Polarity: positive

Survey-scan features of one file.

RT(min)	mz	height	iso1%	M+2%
16.59	550.538	6.9e1	-	-
16.60	610.628	6.7e1	-	-
16.61	101.072	1.7e2	-	-
16.62	582.591	7.3e1	-	-
16.64	606.598	8.4e1	-	-
16.65	634.626	7.5e1	-	-
16.66	650.659	7.3e1	-	-
16.67	803.555	2.5e2	47	-
16.67	436.355	1.1e2	-	-
16.68	413.270	9.8e2	28	-
16.68	391.288	7.2e2	31	-
16.68	149.025	2.4e2	-	-
16.68	279.167	1.0e2	-	-
16.68	167.038	7.7e1	-	-
16.68	429.246	7.6e1	-	-
16.68	578.564	7.6e1	-	-
16.69	279.162	8.6e1	-	-
16.69	620.619	7.2e1	-	-
16.69	783.589	6.6e1	-	-
16.70	393.305	3.0e2	-	-
16.70	608.616	8.7e1	-	-
16.70	576.548	6.5e1	-	-
16.72	552.554	6.6e1	-	-
16.73	638.648	6.4e1	-	-
16.73	582.600	7.0e1	-	-
16.78	648.641	7.7e1	-	-
16.79	393.308	6.7e1	-	-
16.79	144.986	6.8e1	-	-
16.81	580.582	8.7e1	-	-
16.83	578.574	7.7e1	-	-
16.83	636.637	7.1e1	-	-
16.83	610.633	6.5e1	-	-
16.84	650.659	6.3e1	-	-
16.84	618.595	8.2e1	-	-
16.84	566.576	7.1e1	58	-
16.85	606.595	7.7e1	-	-
16.87	620.616	9.9e1	-	-
16.87	634.635	8.1e1	-	-
16.88	608.619	8.5e1	-	-
16.88	664.673	6.6e1	-	-
16.90	604.585	8.4e1	-	-
16.90	590.572	6.6e1	-	-
16.90	632.613	8.4e1	-	-
16.90	616.584	6.5e1	-	-
16.94	620.611	9.0e1	-	-
16.95	592.580	9.0e1	-	-
16.95	608.613	8.3e1	-	-
16.95	634.625	7.7e1	-	-
16.95	578.565	8.9e1	-	-
16.95	610.630	6.7e1	-	-
16.96	413.281	8.6e1	-	-
16.96	650.667	6.8e1	-	-
16.97	605.571	6.7e1	-	-
17.00	634.636	7.5e1	-	-
17.01	339.342	1.5e3	-	-
17.01	675.684	4.9e2	56	16
17.01	321.321	2.8e2	24	-
17.01	338.787	2.8e2	-	-
17.01	338.870	1.9e2	-	-
17.02	250.180	2.7e2	-	-
17.02	321.319	2.4e2	30	-
17.02	228.199	1.7e2	-	-
17.02	406.334	1.4e2	-	-
17.02	266.176	1.3e2	-	-
17.04	592.589	9.2e1	-	-
17.05	536.518	6.5e1	-	-
17.06	550.540	7.9e1	-	-
17.06	672.637	7.1e1	-	-
17.06	604.578	1.1e2	-	-
17.06	622.634	1.1e2	-	-
17.06	554.562	7.6e1	-	-
17.06	692.690	6.4e1	-	-
17.07	592.582	1.1e2	-	-
17.07	590.572	8.8e1	-	-
17.07	674.660	7.6e1	-	-
17.07	616.585	7.0e1	-	-
17.07	540.554	6.8e1	-	-
17.08	564.555	8.3e1	-	-
17.08	630.597	8.1e1	-	-
17.08	581.580	6.6e1	-	-
17.08	574.538	6.5e1	-	-
17.09	578.567	1.1e2	-	-
17.09	664.664	8.3e1	-	-
17.09	595.592	7.3e1	-	-
17.10	621.611	9.3e1	-	-
17.10	582.592	8.3e1	-	-
17.10	638.655	7.8e1	-	-
17.10	609.613	7.6e1	-	-
17.10	644.620	7.2e1	-	-
17.11	594.600	1.1e2	-	-
17.11	652.675	7.0e1	-	-
17.12	620.612	1.2e2	-	-
17.12	552.549	8.5e1	-	-
17.12	606.601	1.2e2	-	-
17.12	604.588	1.1e2	-	-
17.12	618.602	1.1e2	-	-
17.12	633.618	7.4e1	-	-
17.13	596.615	1.1e2	-	-
17.13	644.610	8.0e1	-	-
17.13	602.566	7.4e1	-	-
17.14	620.623	1.1e2	-	-
17.14	588.549	7.2e1	-	-
17.15	648.644	1.0e2	-	-
17.15	658.630	7.2e1	-	-
17.15	593.589	6.6e1	-	-
17.15	623.634	6.4e1	-	-
17.16	540.561	6.6e1	-	-
17.17	591.566	7.7e1	-	-
17.17	565.549	6.6e1	-	-
17.17	685.445	5.2e2	47	15
17.17	674.650	8.1e1	-	-
17.17	748.533	7.0e1	51	-
17.18	750.531	1.5e3	48	16
17.18	764.544	7.6e2	48	-
17.18	763.528	4.4e2	-	-
17.18	736.558	1.3e2	-	-
17.18	616.582	8.9e1	-	-
17.18	748.550	8.7e1	-	-
17.18	595.593	7.1e1	-	-
17.19	708.521	7.6e2	52	14
17.19	663.464	4.6e2	47	14
17.19	694.506	3.1e2	52	-
17.19	742.507	2.5e2	59	-
17.20	747.534	1.3e2	-	-
17.20	680.490	9.8e1	50	-
17.20	609.605	8.0e1	-	-
17.20	548.520	7.9e1	-	-
17.20	562.538	7.0e1	-	-
17.21	650.658	9.9e1	-	-
17.21	566.571	9.7e1	-	-
17.23	622.628	1.1e2	-	-
17.23	632.616	1.0e2	-	-
17.23	607.601	8.3e1	-	-
17.23	554.563	6.7e1	-	-
17.23	579.569	7.9e1	-	-
17.23	568.586	7.9e1	-	-
17.23	614.552	6.5e1	-	-
17.24	582.601	8.7e1	-	-
17.24	621.601	7.9e1	-	-
17.24	690.676	7.9e1	-	-
17.24	647.629	7.2e1	-	-
17.24	635.636	6.8e1	-	-
17.24	524.516	6.5e1	-	-
17.25	630.595	8.1e1	-	-
17.25	645.609	7.1e1	-	-
17.26	662.656	9.5e1	66	-
17.26	576.552	8.4e1	-	-
17.27	550.537	9.0e1	-	-
17.27	552.549	8.7e1	-	-
17.27	678.681	7.8e1	-	-
17.27	704.692	6.6e1	-	-
17.27	617.581	6.6e1	-	-
17.28	605.579	8.0e1	-	-
17.28	680.665	6.6e1	-	-
17.29	649.639	7.4e1	-	-
17.29	631.597	6.4e1	-	-
17.30	688.671	7.1e1	58	-
17.30	579.559	6.3e1	-	-
17.31	602.573	7.7e1	-	-
17.31	690.687	7.2e1	-	-
17.32	604.581	9.3e1	-	-
17.32	621.611	8.9e1	-	-
17.32	660.640	8.2e1	-	-
17.32	609.619	6.7e1	-	-
17.33	676.665	9.1e1	-	-
17.33	607.603	8.6e1	-	-
17.33	567.566	6.5e1	-	-
17.33	540.548	6.4e1	-	-
17.34	632.611	1.1e2	-	-
17.34	618.595	1.0e2	-	-
17.34	582.593	8.8e1	-	-
17.34	595.591	7.6e1	-	-
17.34	636.644	1.1e2	-	-
17.34	596.612	9.4e1	-	-
17.34	610.626	9.4e1	-	-
17.34	593.581	8.6e1	-	-
17.34	579.571	7.0e1	-	-
17.34	524.524	6.5e1	-	-
17.35	562.537	7.4e1	-	-
17.36	647.620	7.3e1	-	-
17.36	605.587	6.7e1	-	-
17.36	614.554	6.4e1	-	-
17.36	656.612	6.4e1	-	-
17.38	568.575	8.2e1	-	-
17.39	608.613	1.4e2	-	-
17.39	624.641	9.0e1	-	-
17.39	538.540	8.4e1	-	-
17.39	540.555	7.1e1	-	-
17.39	548.522	7.6e1	-	-
17.39	674.660	7.3e1	-	-
17.39	536.519	6.9e1	-	-
17.39	633.622	6.5e1	-	-
17.40	634.631	1.0e2	-	-
17.41	564.555	1.1e2	-	-
17.41	338.350	8.7e1	28	-
17.41	676.674	8.4e1	-	-
17.42	594.596	1.2e2	-	-
17.42	580.585	1.1e2	-	-
17.42	635.623	8.6e1	-	-
17.42	577.549	7.1e1	-	-
17.42	602.570	6.7e1	-	-
17.43	646.629	1.1e2	-	-
17.43	638.654	8.7e1	-	-
17.43	552.552	7.9e1	-	-
17.43	623.631	7.5e1	-	-
17.44	662.661	8.3e1	-	-
17.44	536.525	6.9e1	-	-
17.45	594.603	1.1e2	-	-
17.45	566.566	1.1e2	-	-
17.45	664.667	9.1e1	-	-
17.45	692.682	7.4e1	-	-
17.45	590.564	1.1e2	-	-
17.45	650.651	1.1e2	-	-
17.45	582.602	8.0e1	-	-
17.45	661.645	6.9e1	-	-
17.45	658.639	6.6e1	-	-
17.46	628.581	6.4e1	-	-
17.47	610.618	1.0e2	-	-
17.47	602.560	8.2e1	-	-
17.48	554.569	7.9e1	-	-
17.48	670.624	6.7e1	-	-
17.49	619.594	8.2e1	-	-
17.49	649.640	6.9e1	-	-
17.50	636.641	1.1e2	-	-
17.50	578.571	9.8e1	-	-
17.50	660.647	8.6e1	-	-
17.50	600.548	6.5e1	-	-
17.50	589.545	6.3e1	-	-
17.50	674.649	8.0e1	-	-
17.50	694.679	6.8e1	-	-
17.50	565.547	6.5e1	-	-
17.51	621.619	8.0e1	-	-
17.51	704.699	7.8e1	-	-
17.51	593.587	7.7e1	-	-
17.52	634.627	1.1e2	-	-
17.52	633.612	7.5e1	-	-
17.52	656.616	6.6e1	-	-
17.53	620.611	1.1e2	-	-
17.53	604.586	1.1e2	-	-
17.53	652.652	9.2e1	-	-
17.53	552.547	8.9e1	-	-
17.53	666.667	8.4e1	-	-
17.53	607.595	8.2e1	-	-
17.53	550.542	7.4e1	-	-
17.53	603.569	7.0e1	-	-
17.54	637.641	7.7e1	-	-
17.54	595.602	6.7e1	-	-
17.55	624.641	1.0e2	-	-
17.55	648.647	9.3e1	-	-
17.55	644.607	7.5e1	-	-
17.55	688.676	6.9e1	-	-
17.55	591.563	6.6e1	-	-
17.56	579.564	7.7e1	-	-
17.56	540.552	6.4e1	-	-
17.56	658.623	7.5e1	-	-
17.56	702.683	6.9e1	-	-
17.58	201.236	8.6e1	-	-
17.59	171.185	4.0e2	-	-
17.59	100.113	2.1e2	-	-
17.61	664.672	8.2e1	-	-
17.61	649.645	6.6e1	-	-
17.61	708.709	6.4e1	-	-
17.64	610.628	9.3e1	-	-
17.64	226.954	9.3e1	-	-
17.64	688.662	7.9e1	-	-
17.64	619.586	7.9e1	-	-
17.64	158.969	6.9e1	-	-
17.65	265.968	7.4e1	-	-
17.66	605.578	8.2e1	-	-
17.66	676.669	8.1e1	-	-
17.66	616.581	7.7e1	-	-
17.66	704.686	6.5e1	-	-
17.66	226.958	1.1e2	-	-
17.66	666.681	8.0e1	-	-
17.67	609.615	7.2e1	-	-
17.68	578.561	1.1e2	-	-
17.68	652.664	8.3e1	-	-
17.68	631.585	7.6e1	-	-
17.68	617.580	7.2e1	-	-
17.68	642.597	6.5e1	-	-
17.69	647.615	8.2e1	-	-
17.69	668.642	6.9e1	-	-
17.70	592.578	1.2e2	51	-
17.70	636.642	1.0e2	-	-
17.70	580.589	9.3e1	-	-
17.70	619.597	8.6e1	-	-
17.70	631.596	7.2e1	-	-
17.70	589.547	6.5e1	-	-
17.71	594.595	1.1e2	-	-
17.71	610.617	9.8e1	-	-
17.71	621.615	8.4e1	-	-
17.71	538.535	7.4e1	-	-
17.71	672.648	7.1e1	-	-
17.72	580.580	1.1e2	-	-
17.72	648.651	1.0e2	-	-
17.72	660.638	9.5e1	-	-
17.72	674.652	9.0e1	-	-
17.72	576.555	8.5e1	-	-
17.72	568.584	8.4e1	-	-
17.72	565.554	6.9e1	-	-
17.72	632.615	9.7e1	-	-
17.72	638.647	9.1e1	-	-
17.72	663.661	7.0e1	-	-
17.72	714.668	6.4e1	-	-
17.73	578.569	9.7e1	-	-
17.73	552.552	9.0e1	-	-
17.73	638.636	8.7e1	-	-
17.73	550.539	8.5e1	-	-
17.73	633.615	7.8e1	-	-
17.73	690.689	7.2e1	-	-
17.74	664.663	9.7e1	-	-
17.74	646.625	8.8e1	-	-
17.74	540.553	6.9e1	-	-
17.74	659.623	6.8e1	-	-
17.74	628.579	6.6e1	-	-
17.74	536.518	6.5e1	-	-
17.75	648.640	1.1e2	65	-
17.75	650.650	1.1e2	-	-
17.75	566.571	8.3e1	-	-
17.75	579.566	8.1e1	-	-
17.75	581.581	6.7e1	-	-
17.76	622.624	1.3e2	-	-
17.76	606.600	1.2e2	-	-
17.76	618.597	9.9e1	-	-
17.76	582.595	9.5e1	-	-
17.76	609.605	9.0e1	-	-
17.76	678.687	7.7e1	-	-
17.76	688.672	7.3e1	50	-
17.76	588.544	6.6e1	-	-
17.77	621.611	9.4e1	-	-
17.77	676.670	8.9e1	-	-
17.77	591.557	8.1e1	-	-
17.77	644.615	8.0e1	-	-
17.77	577.550	7.5e1	-	-
17.77	560.516	7.2e1	-	-
17.77	564.560	8.8e1	-	-
17.77	647.626	7.6e1	-	-
17.77	614.562	6.7e1	-	-
17.77	553.542	6.4e1	-	-
17.78	595.597	7.6e1	-	-
17.78	593.579	7.5e1	-	-
17.79	144.982	4.3e2	-	-
17.79	602.567	7.7e1	-	-
17.79	616.586	7.5e1	-	-
17.80	146.982	2.9e2	-	-
17.80	103.958	2.1e2	-	-
17.81	486.826	2.6e2	-	-
17.81	527.858	7.7e1	-	-
17.82	453.797	2.2e2	-	-
17.82	151.955	2.0e2	-	-
17.82	303.886	1.8e2	-	-
17.82	307.881	9.5e1	-	-
17.82	190.982	7.2e1	-	-
17.83	149.957	2.5e2	-	-
17.83	115.967	1.5e2	-	-
17.83	223.992	1.2e2	-	-
17.83	270.892	1.1e2	-	-
17.83	271.891	8.1e1	-	-
17.83	138.980	6.8e1	-	-
17.83	300.901	6.6e1	-	-
17.85	128.954	1.7e2	-	-
17.85	282.915	1.0e2	-	-
17.85	239.896	6.7e1	-	-
17.86	239.892	7.2e1	-	-
17.88	241.886	5.0e2	26	-
17.88	213.893	1.1e2	18	-
17.88	254.918	7.1e1	-	-
17.88	313.821	6.5e1	-	-
17.90	131.934	1.0e2	-	-
17.94	158.962	4.8e2	-	-
17.94	130.968	2.7e2	-	-
17.94	154.992	1.8e2	-	-
17.94	169.980	7.1e1	-	-
17.95	303.890	9.9e1	-	-
17.95	453.795	6.8e1	-	-
17.96	128.954	2.0e2	-	-
17.96	182.985	1.9e2	-	-
17.96	111.981	1.4e2	-	-
17.96	171.997	6.7e1	-	-
17.99	110.019	2.3e2	-	-
18.00	159.970	7.9e1	-	-
18.03	363.797	6.6e1	-	-
18.04	114.970	7.5e1	-	-
18.05	141.957	6.7e2	-	-
18.06	113.962	6.3e2	-	-
18.07	139.971	8.9e1	-	-
18.07	408.796	8.7e1	-	-
18.07	159.969	8.5e1	-	-
18.07	142.966	8.2e1	-	-
18.08	287.894	1.1e2	-	-
18.10	363.797	8.0e1	-	-
18.17	408.795	6.4e1	-	-
18.18	246.867	2.0e2	-	-
18.19	111.972	7.5e1	-	-
18.21	142.966	8.1e1	-	-
18.21	186.960	6.4e1	-	-
18.22	182.989	7.8e1	-	-
18.39	128.953	7.5e1	-	-
18.74	158.965	8.1e1	-	-
18.77	118.945	8.3e1	-	-
